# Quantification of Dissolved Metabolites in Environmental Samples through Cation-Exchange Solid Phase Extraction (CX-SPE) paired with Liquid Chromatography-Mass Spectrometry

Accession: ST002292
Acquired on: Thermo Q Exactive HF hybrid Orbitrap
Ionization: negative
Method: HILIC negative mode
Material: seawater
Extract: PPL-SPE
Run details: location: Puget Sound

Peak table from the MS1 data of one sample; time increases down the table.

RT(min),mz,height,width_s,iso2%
3.34,162.078,1.1e5,24,-
3.34,188.057,7.8e4,10,-
3.34,237.089,5.9e4,8,-
3.34,241.084,5.7e4,18,-
3.34,150.030,5.0e4,41,-
3.34,254.104,4.8e4,43,-
3.34,147.031,4.7e4,9,-
3.34,147.019,3.9e4,12,-
3.34,123.044,3.9e4,18,-
3.36,134.059,5.6e4,12,-
3.36,229.084,5.0e4,12,-
3.36,94.004,4.4e4,38,-
3.36,134.894,4.0e4,66,-
3.37,154.014,6.7e4,24,-
3.37,231.051,6.1e4,35,-
3.37,227.505,5.0e4,29,-
3.37,94.963,5.0e4,24,-
3.37,293.115,4.0e4,6,-
3.37,285.271,4.0e4,18,-
3.37,279.099,3.9e4,56,-
3.39,355.141,4.6e4,11,-
3.39,205.051,3.9e4,48,-
3.39,183.004,3.7e4,18,-
3.41,167.053,1.1e5,40,-
3.42,115.050,3.7e4,22,-
3.44,136.991,8.3e4,16,-
3.44,61.036,5.7e4,10,-
3.44,148.112,3.8e4,18,-
3.44,157.012,3.7e4,8,-
3.45,103.039,8.3e4,31,-
3.45,221.155,5.8e4,9,-
3.45,61.010,3.8e4,9,-
3.45,381.120,3.7e4,32,-
3.47,61.017,1.6e5,5,-
3.47,312.012,6.3e4,108,-
3.50,220.976,3.7e4,6,-
3.53,66.009,2.3e5,8,-
3.53,90.009,2.3e5,7,-
3.53,93.008,2.2e5,4,-
3.53,76.987,7.8e4,12,-
3.53,176.094,4.7e4,8,-
3.53,218.069,4.6e4,8,-
3.53,169.052,4.6e4,19,-
3.53,226.010,4.6e4,74,-
3.53,241.108,4.2e4,11,-
3.53,140.985,3.9e4,31,-
3.55,61.002,6.7e4,25,-
3.55,313.932,3.8e4,14,-
3.56,146.024,6.8e4,37,-
3.56,197.009,4.9e4,8,-
3.56,162.959,4.7e4,147,-
3.56,150.030,4.4e4,5,-
3.56,144.975,4.3e4,19,-
3.58,125.899,4.0e4,16,-
3.58,247.061,3.8e4,12,-
3.59,101.035,6.8e4,11,-
3.59,115.029,5.6e4,12,-
3.59,137.046,5.5e4,51,-
3.59,178.062,5.2e4,19,-
3.59,229.084,4.6e4,11,-
3.59,454.727,4.0e4,8,-
3.61,159.030,7.0e4,26,-
3.61,166.014,4.6e4,12,-
3.61,122.024,4.1e4,27,-
3.63,141.074,8.8e4,16,-
3.63,61.027,7.0e4,18,-
3.64,189.040,4.6e4,20,-
3.64,456.725,3.8e4,6,-
3.66,190.014,9.8e4,14,-
3.66,109.028,4.9e4,49,-
3.66,221.046,4.6e4,7,-
3.67,351.146,5.4e4,57,-
3.67,94.997,5.0e4,90,-
3.69,183.029,1.3e5,7,-
3.69,111.008,1.1e5,25,-
3.69,155.071,9.1e4,6,-
3.69,61.027,6.2e4,5,-
3.69,127.075,5.9e4,7,-
3.69,200.057,5.5e4,61,-
3.69,157.011,4.8e4,13,-
3.69,61.036,4.6e4,7,-
3.69,181.051,4.2e4,24,-
3.69,178.073,4.0e4,8,-
3.69,108.995,3.6e4,13,-
3.70,207.088,6.7e4,14,-
3.70,245.104,5.4e4,35,-
3.70,170.046,5.0e4,44,-
3.70,295.094,3.6e4,27,-
3.72,195.066,5.9e4,41,-
3.72,109.051,5.7e4,5,-
3.72,323.115,5.0e4,42,-
3.72,285.271,3.6e4,16,-
3.74,153.030,8.9e4,8,-
3.74,135.044,4.1e4,21,-
3.74,166.014,3.9e4,8,-
3.75,281.104,5.1e4,41,-
3.75,297.135,4.8e4,15,-
3.75,241.108,4.1e4,6,-
3.75,228.205,3.9e4,20,-
3.77,78.966,2.2e5,109,-
